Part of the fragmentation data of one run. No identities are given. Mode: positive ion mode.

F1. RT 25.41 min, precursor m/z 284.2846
267.2523[100.00%]
266.2764[33.15%]
249.2563[49.98%]
248.2277[19.81%]
247.2327[5.92%]
228.2644[1.86%]
227.2048[1.98%]
213.2670[2.11%]
200.1630[1.87%]
199.2268[1.54%]
192.1992[1.94%]
172.0705[2.07%]
167.1187[1.99%]
165.1588[1.94%]
157.1626[2.97%]
152.1551[1.69%]
151.1780[2.24%]
150.1862[2.25%]
139.0925[1.72%]
137.1388[1.76%]
136.1417[1.81%]
135.0824[1.70%]
128.0762[1.56%]
125.0581[1.63%]
124.0825[2.29%]
111.1103[1.85%]
97.1154[1.85%]
95.0621[1.59%]

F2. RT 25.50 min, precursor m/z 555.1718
547.0754[11.94%]
538.5186[52.93%]
537.4866[100.00%]
536.7000[24.58%]
520.4002[4.75%]
519.2966[3.97%]
509.5916[4.97%]
499.4234[6.67%]
495.4782[17.31%]
494.3394[5.44%]
481.5441[4.88%]
450.4227[5.20%]
437.4811[4.79%]
425.2609[9.54%]
414.9724[10.89%]
414.2102[36.67%]
372.1978[11.68%]
365.4510[6.03%]
327.3225[7.89%]
305.0915[4.62%]
286.2863[4.13%]
284.2460[30.20%]
283.2784[33.33%]
273.3134[5.29%]
271.2901[20.61%]
267.2909[4.93%]
253.1607[4.14%]
250.2972[4.91%]

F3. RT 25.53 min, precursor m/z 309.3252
292.2767[29.08%]
291.2435[100.00%]
281.3147[4.10%]
253.2552[3.90%]
251.1223[7.76%]
249.1919[9.35%]
239.2646[5.25%]
235.2670[5.47%]
227.2182[6.32%]
225.2661[4.44%]
221.2027[6.38%]
211.2287[7.21%]
207.1313[10.71%]
205.2248[5.41%]
199.1770[3.79%]
197.2120[6.74%]
193.1919[6.60%]
183.1693[7.29%]
179.1269[9.29%]
169.1162[5.44%]
165.1176[11.58%]
153.1161[3.81%]
151.0927[10.61%]
137.0514[6.73%]
123.1477[5.28%]
109.0498[6.33%]
95.1285[6.64%]
82.9880[3.46%]

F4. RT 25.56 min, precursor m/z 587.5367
570.4299[45.26%]
569.6567[100.00%]
561.8605[17.47%]
541.2683[23.16%]
532.5618[23.86%]
531.4128[68.75%]
530.5035[39.78%]
529.5717[17.92%]
527.4582[17.87%]
513.5801[13.89%]
497.3748[17.67%]
489.2541[17.70%]
479.4943[13.28%]
475.4475[12.64%]
447.9338[12.59%]
441.4485[13.96%]
437.9453[15.07%]
392.4315[24.05%]
339.1007[14.07%]
307.2546[20.87%]
306.2306[95.16%]
305.2038[15.92%]
295.2683[13.02%]
291.1401[12.08%]
290.2441[15.50%]
289.2491[29.78%]
282.2795[32.43%]
236.1417[13.80%]

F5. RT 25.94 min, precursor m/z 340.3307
323.2600[12.50%]
322.3789[100.00%]
312.3313[6.65%]
310.3468[5.52%]
309.3040[60.35%]
305.2754[4.24%]
304.3588[4.88%]
298.2282[11.54%]
296.2855[6.32%]
294.3186[6.08%]
284.2233[6.88%]
282.3082[5.59%]
281.3436[13.83%]
280.2580[9.42%]
267.1588[6.22%]
248.3080[10.78%]
238.2461[3.69%]
234.2080[5.46%]
227.2318[4.43%]
214.2236[7.79%]
198.1619[5.78%]
172.0297[5.85%]
162.0849[3.82%]
151.1922[8.83%]
140.1578[4.12%]
122.1603[5.27%]
121.0645[10.05%]
102.0926[4.16%]

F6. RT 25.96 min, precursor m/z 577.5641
569.9845[2.30%]
569.2153[7.60%]
561.5874[3.78%]
560.6426[36.50%]
559.5217[70.65%]
543.5132[2.71%]
542.7368[6.93%]
542.1359[4.50%]
522.4601[2.22%]
519.3254[2.49%]
518.4518[3.29%]
517.5630[8.07%]
492.4018[5.64%]
490.5385[1.84%]
488.5697[2.74%]
458.4940[2.51%]
413.4438[2.33%]
406.9011[2.23%]
392.4236[1.84%]
360.2337[8.59%]
321.3749[3.36%]
308.3584[10.13%]
298.2820[3.09%]
296.3183[100.00%]
291.2803[3.88%]
282.2882[25.85%]
247.2996[3.32%]
184.1037[2.66%]

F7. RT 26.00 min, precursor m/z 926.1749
908.6544[15.97%]
907.6420[14.07%]
885.2078[12.60%]
880.8831[14.54%]
868.5307[27.56%]
867.2383[50.00%]
866.4241[20.31%]
841.8608[35.45%]
840.7833[38.67%]
838.6538[13.94%]
832.5551[19.24%]
825.0166[18.09%]
823.3511[22.79%]
806.7752[17.42%]
784.6266[15.82%]
782.5270[16.14%]
663.5497[13.57%]
648.3842[33.08%]
647.5876[57.62%]
641.4665[14.27%]
622.8161[23.43%]
584.2951[15.60%]
570.2491[87.70%]
552.2353[100.00%]
510.5472[26.05%]
346.2967[12.68%]
340.0647[15.34%]
301.2861[14.75%]

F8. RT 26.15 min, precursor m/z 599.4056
531.3088[4.15%]
513.3669[3.80%]
510.4958[2.84%]
497.7387[3.71%]
496.9270[3.67%]
403.0235[3.25%]
319.2354[3.52%]
224.9089[3.24%]
221.1804[34.52%]
220.1772[100.00%]
219.1738[84.23%]
207.2459[3.25%]
199.7972[3.29%]
183.2328[3.39%]
141.8495[3.31%]
128.9536[5.93%]

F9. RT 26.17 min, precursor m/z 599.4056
591.6816[1.73%]
590.9273[1.58%]
589.3671[2.25%]
582.4984[34.45%]
581.6920[16.83%]
580.9490[2.34%]
543.5264[3.44%]
542.5649[1.74%]
541.4686[3.45%]
539.5914[1.19%]
529.8820[1.94%]
526.4479[4.38%]
525.5284[4.93%]
524.5613[2.38%]
517.5228[1.81%]
514.3200[1.92%]
510.0415[1.60%]
501.2112[2.61%]
405.3978[1.09%]
344.2736[2.55%]
324.2497[1.16%]
318.2950[3.49%]
297.3087[1.55%]
221.1211[40.92%]
220.1355[100.00%]
219.1449[91.80%]
204.1704[1.97%]
203.2165[3.44%]

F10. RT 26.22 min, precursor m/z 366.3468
349.2994[35.45%]
348.3427[100.00%]
338.3893[4.35%]
330.3720[19.19%]
324.3635[23.22%]
310.3298[12.18%]
308.2685[13.15%]
307.2167[6.34%]
304.0500[4.38%]
282.3189[26.10%]
280.1569[4.64%]
268.2794[21.20%]
264.3290[7.14%]
254.2600[9.72%]
240.1896[11.72%]
237.1407[5.66%]
226.2479[14.59%]
222.1949[4.40%]
212.1223[6.92%]
205.1298[11.91%]
198.1984[5.48%]
192.0981[4.86%]
184.1038[4.79%]
170.0617[4.87%]
152.1114[6.05%]
124.9885[7.83%]
123.1579[7.05%]
111.0791[5.54%]

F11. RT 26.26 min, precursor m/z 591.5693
574.5614[73.34%]
573.6223[100.00%]
562.3972[6.59%]
547.8541[9.60%]
537.3517[6.45%]
533.5424[37.57%]
532.4612[8.94%]
531.4719[15.50%]
529.5825[9.45%]
528.4003[6.46%]
517.4943[6.73%]
510.4203[32.84%]
509.4242[8.34%]
503.5020[6.26%]
497.3768[14.66%]
487.4812[7.66%]
475.5157[6.62%]
459.4300[7.16%]
450.8879[6.79%]
310.3174[54.15%]
309.2946[39.40%]
308.3626[24.10%]
294.2440[6.41%]
292.3276[9.00%]
284.2599[13.31%]
283.3325[35.47%]
282.3308[47.58%]
197.1855[7.90%]

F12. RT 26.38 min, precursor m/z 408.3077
406.4025[4.60%]
391.3290[12.71%]
390.3627[22.41%]
363.3452[23.85%]
362.3184[74.61%]
353.2725[1.52%]
349.3211[4.21%]
348.3036[10.10%]
336.4178[3.90%]
334.3636[8.65%]
327.3331[8.83%]
326.3723[6.42%]
294.2490[5.05%]
278.1756[1.78%]
267.2122[1.59%]
266.1256[83.79%]
250.9541[2.07%]
250.1425[100.00%]
249.2332[30.03%]
248.2114[11.27%]
238.2097[1.62%]
222.0928[20.26%]
221.1208[92.43%]
220.1189[20.65%]
206.2101[1.79%]
192.1098[1.75%]
178.0245[2.50%]
165.1544[1.68%]

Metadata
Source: Homo sapiens
MS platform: LTQ Orbitrap Velos
Preparation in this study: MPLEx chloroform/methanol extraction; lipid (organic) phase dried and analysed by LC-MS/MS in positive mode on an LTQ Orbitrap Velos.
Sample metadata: time: 18 hours; method: lipidomics, positive mode; treatment: mock infection; material: Calu-3 2B4 cells
Study: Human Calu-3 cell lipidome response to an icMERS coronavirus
